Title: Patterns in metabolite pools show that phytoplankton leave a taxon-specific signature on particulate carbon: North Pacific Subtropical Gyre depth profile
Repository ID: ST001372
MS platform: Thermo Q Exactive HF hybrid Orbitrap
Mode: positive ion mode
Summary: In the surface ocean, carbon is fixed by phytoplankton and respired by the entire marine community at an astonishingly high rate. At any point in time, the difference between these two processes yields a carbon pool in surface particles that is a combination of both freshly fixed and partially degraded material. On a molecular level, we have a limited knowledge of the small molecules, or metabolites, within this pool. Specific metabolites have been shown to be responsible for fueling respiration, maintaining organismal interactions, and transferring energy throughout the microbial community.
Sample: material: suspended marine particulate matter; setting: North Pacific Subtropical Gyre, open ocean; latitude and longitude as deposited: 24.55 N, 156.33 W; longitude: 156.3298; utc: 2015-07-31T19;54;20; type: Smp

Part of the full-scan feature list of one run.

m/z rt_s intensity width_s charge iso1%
357.116 275 4.2e4 3 - -
127.039 276 3.5e5 1 - -
195.123 276 1.5e5 15 - -
113.024 276 9.4e4 1 - -
111.044 276 7.8e4 1 - -
124.040 276 5.6e4 6 - -
359.110 276 5.5e4 3 - -
381.138 276 2.9e4 3 - -
396.223 276 8.2e4 2 - -
361.186 276 5.7e4 3 - -
424.254 276 4.1e4 3 - -
401.179 276 1.7e5 3 1 20
457.788 276 1.4e5 2 2 42
141.047 276 1.1e5 2 1 18
387.165 276 5.1e4 4 - -
111.541 276 4.8e4 3 - -
450.234 276 4.7e4 3 - -
534.954 276 3.6e4 3 - -
199.078 277 8.9e4 3 - -
216.096 277 5.8e4 30 - -
415.159 277 5.2e4 3 - -
359.208 277 3.4e4 2 - -
208.083 277 1.9e5 3 2 18
210.099 277 7.2e4 2 - -
340.197 277 3.9e4 2 - -
463.238 277 3.8e4 3 3 65
325.199 278 2.9e4 3 - -
391.195 278 9.6e4 2 - -
345.152 278 5.2e4 2 - -
408.235 279 1.1e5 3 2 39
351.702 279 3.4e4 5 - -
130.159 279 3.0e4 9 - -
542.294 280 9.0e4 3 2 67
601.955 280 3.8e4 3 - -
493.288 280 4.9e4 2 2 58
324.708 281 7.7e4 3 2 38
234.093 282 8.8e4 3 2 25
364.690 282 5.2e4 2 2 42
467.179 282 5.0e4 3 - -
467.570 282 3.2e4 3 3 73
211.091 282 3.0e4 2 - -
488.271 282 3.6e4 4 - -
493.226 283 3.2e4 3 - -
641.014 283 4.9e4 3 3 93
446.725 284 2.3e5 4 2 44
495.756 284 4.9e4 3 2 48
197.117 285 3.4e4 4 - -
313.126 285 2.4e5 3 1 14
336.202 285 8.9e4 3 1 20
308.171 285 4.2e4 3 - -
297.152 285 3.6e4 3 - -
447.728 285 2.9e4 3 - -
637.818 285 2.4e5 2 2 68
291.144 285 3.3e4 3 - -
328.698 286 1.0e5 2 2 29
364.233 286 6.2e4 2 - -
301.165 286 4.3e4 2 - -
383.727 286 3.5e4 3 - -
209.091 287 1.2e5 2 2 20
191.080 287 3.6e4 2 - -
599.808 287 3.1e4 2 - -
401.179 288 4.6e4 3 - -
480.601 289 7.6e4 2 3 83
198.128 289 4.1e4 3 - -
576.763 289 3.0e4 2 - -
571.297 290 3.0e4 3 2 40
447.184 290 1.0e5 3 1 22
824.378 290 5.4e4 3 2 78
407.192 290 4.0e4 3 - -
295.178 291 8.7e4 3 2 30
419.192 291 8.2e4 4 1 23
442.229 291 7.0e4 3 1 20
482.261 291 5.7e4 4 1 21
392.228 291 5.5e4 2 - -
303.176 291 4.8e4 2 - -
532.635 291 3.0e4 7 3 94
198.149 292 1.0e5 3 - -
274.681 292 3.0e4 2 - -
435.775 292 6.9e4 3 2 39
520.935 292 6.0e4 4 3 62
363.883 292 5.5e4 3 3 52
135.096 293 1.2e5 2 - -
364.233 293 3.2e4 6 - -
134.090 293 1.6e5 1 - -
399.728 293 3.4e4 7 - -
304.663 294 7.6e4 2 2 28
548.272 294 3.8e5 2 1 28
293.613 294 5.8e4 2 - -
180.094 294 1.4e5 2 - -
322.721 294 1.0e5 3 2 39
489.197 294 8.9e4 10 - -
570.254 294 4.8e4 2 1 38
151.558 295 3.2e4 4 - -
356.693 295 2.7e5 3 2 39
708.345 295 6.0e4 2 2 70
122.089 295 4.9e4 5 - -
420.206 295 4.1e4 2 - -
285.125 295 2.9e4 5 - -
182.108 295 4.2e5 5 1 9
171.568 295 1.1e5 5 2 15
